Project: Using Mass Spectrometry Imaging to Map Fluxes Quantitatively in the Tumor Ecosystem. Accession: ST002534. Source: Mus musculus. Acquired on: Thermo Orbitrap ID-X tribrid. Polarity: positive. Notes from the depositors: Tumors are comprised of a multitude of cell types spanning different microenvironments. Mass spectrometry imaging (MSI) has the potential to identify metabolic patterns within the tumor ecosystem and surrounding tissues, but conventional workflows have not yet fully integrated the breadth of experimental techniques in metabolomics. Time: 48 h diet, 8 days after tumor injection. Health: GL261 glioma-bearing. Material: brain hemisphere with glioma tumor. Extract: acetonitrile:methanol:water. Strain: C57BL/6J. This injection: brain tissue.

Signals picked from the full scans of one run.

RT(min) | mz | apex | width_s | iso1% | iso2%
8.53 | 619.996 | 1.9e4 | 10 | - | -
8.53 | 86.060 | 7.3e3 | 54 | - | -
8.53 | 113.107 | 5.2e3 | 19 | - | -
8.53 | 536.885 | 3.4e3 | 31 | - | -
8.53 | 100.039 | 2.2e3 | 21 | - | -
8.57 | 606.085 | 1.6e4 | 11 | - | -
8.57 | 215.016 | 1.2e4 | 13 | - | -
8.57 | 250.038 | 6.0e3 | 21 | - | -
8.57 | 210.061 | 4.9e3 | 13 | - | -
8.57 | 163.133 | 4.2e3 | 29 | - | -
8.60 | 81.044 | 2.0e4 | 15 | - | -
8.60 | 289.981 | 4.8e3 | 11 | - | -
8.60 | 177.972 | 2.7e3 | 27 | - | -
8.63 | 390.891 | 3.3e3 | 15 | - | -
8.66 | 130.050 | 1.1e4 | 15 | - | -
8.66 | 100.112 | 4.6e3 | 23 | - | -
8.66 | 237.937 | 3.3e3 | 46 | - | -
8.66 | 84.081 | 3.1e3 | 33 | - | -
8.66 | 508.003 | 2.2e3 | 13 | - | -
8.66 | 142.086 | 2.2e3 | 15 | - | -
8.69 | 80.049 | 1.7e4 | 15 | - | -
8.69 | 130.159 | 1.6e4 | 23 | - | -
8.69 | 145.134 | 1.2e4 | 10 | - | -
8.69 | 158.154 | 1.0e4 | 13 | - | -
8.69 | 112.051 | 9.2e3 | 13 | - | -
8.69 | 390.882 | 6.9e3 | 46 | - | -
8.69 | 123.964 | 6.8e3 | 15 | - | -
8.69 | 306.075 | 5.7e3 | 8 | - | -
8.69 | 148.060 | 5.7e3 | 44 | - | -
8.69 | 191.091 | 4.9e3 | 50 | - | -
8.69 | 155.070 | 3.9e3 | 35 | - | -
8.69 | 97.065 | 3.8e3 | 15 | - | -
8.69 | 202.228 | 3.6e3 | 29 | - | -
8.69 | 111.080 | 3.0e3 | 14 | - | -
8.73 | 254.949 | 1.8e4 | 283 | - | -
8.73 | 74.096 | 1.3e4 | 33 | - | -
8.73 | 147.076 | 8.4e3 | 21 | - | -
8.73 | 131.118 | 7.6e3 | 15 | - | -
8.73 | 258.663 | 5.9e3 | 14 | - | -
8.73 | 89.060 | 5.7e3 | 10 | - | -
8.73 | 84.044 | 5.1e3 | 48 | - | -
8.73 | 306.306 | 3.5e3 | 21 | - | -
8.73 | 166.086 | 3.1e3 | 21 | - | -
8.73 | 772.772 | 2.6e3 | 15 | - | -
8.73 | 120.081 | 2.0e3 | 12 | - | -
8.76 | 74.096 | 6.0e4 | 40 | 5 | -
8.76 | 121.966 | 1.4e4 | 10 | - | -
8.76 | 121.086 | 9.0e3 | 17 | - | -
8.76 | 115.087 | 8.3e3 | 23 | - | -
8.76 | 139.123 | 7.6e3 | 21 | - | -
8.76 | 113.107 | 7.6e3 | 27 | - | -
8.76 | 100.076 | 6.9e3 | 14 | - | -
8.76 | 406.146 | 6.8e3 | 12 | - | -
8.76 | 111.055 | 5.2e3 | 14 | - | -
8.76 | 245.027 | 4.0e3 | 8 | - | -
8.76 | 393.919 | 3.7e3 | 44 | - | -
8.76 | 129.102 | 3.1e3 | 23 | - | -
8.76 | 118.123 | 2.7e3 | 23 | - | -
8.79 | 138.091 | 1.9e4 | 52 | - | -
8.79 | 90.091 | 1.8e4 | 46 | - | -
8.79 | 114.091 | 1.2e4 | 25 | - | -
8.79 | 190.107 | 9.3e3 | 10 | - | -
8.79 | 692.931 | 7.1e3 | 8 | - | -
8.79 | 103.075 | 7.0e3 | 19 | - | -
8.79 | 95.060 | 6.8e3 | 21 | - | -
8.79 | 132.102 | 6.5e3 | 31 | - | -
8.79 | 90.055 | 5.3e3 | 54 | - | -
8.79 | 92.032 | 4.6e3 | 116 | - | -
8.79 | 124.039 | 2.5e3 | 21 | - | -
8.79 | 471.885 | 2.1e3 | 21 | - | -
8.82 | 322.993 | 1.6e4 | 12 | - | -
8.82 | 516.968 | 1.4e4 | 12 | - | -
8.82 | 116.143 | 9.3e3 | 35 | - | -
8.82 | 158.154 | 8.8e3 | 15 | - | -
8.82 | 206.152 | 7.6e3 | 14 | - | -
8.82 | 188.070 | 6.5e3 | 23 | - | -
8.82 | 527.034 | 5.6e3 | 8 | - | -
8.82 | 103.955 | 3.6e3 | 19 | - | -
8.82 | 572.850 | 3.1e3 | 36 | - | -
8.86 | 93.040 | 1.1e4 | 25 | - | -
8.86 | 341.003 | 8.8e3 | 12 | - | -
8.86 | 259.966 | 4.0e3 | 48 | - | -
8.86 | 82.048 | 3.2e3 | 65 | - | -
8.86 | 75.010 | 2.3e3 | 31 | - | -
8.86 | 172.097 | 2.0e3 | 12 | - | -
8.89 | 112.051 | 1.1e4 | 19 | - | -
8.89 | 123.080 | 6.0e3 | 38 | - | -
8.89 | 139.123 | 5.8e3 | 12 | - | -
8.89 | 361.366 | 3.3e3 | 8 | - | -
8.89 | 228.195 | 2.7e3 | 14 | - | -
8.89 | 100.039 | 2.4e3 | 12 | - | -
8.92 | 424.102 | 8.5e3 | 8 | - | -
8.92 | 115.086 | 6.8e3 | 8 | - | -
8.92 | 111.092 | 4.9e3 | 44 | - | -
8.92 | 553.846 | 3.9e3 | 44 | - | -
8.92 | 124.087 | 3.7e3 | 31 | - | -
8.92 | 494.850 | 2.4e3 | 10 | - | -
8.95 | 79.042 | 6.6e4 | 34 | - | -
8.95 | 260.197 | 3.6e4 | 13 | 12 | -
8.95 | 464.071 | 2.7e4 | 10 | - | -
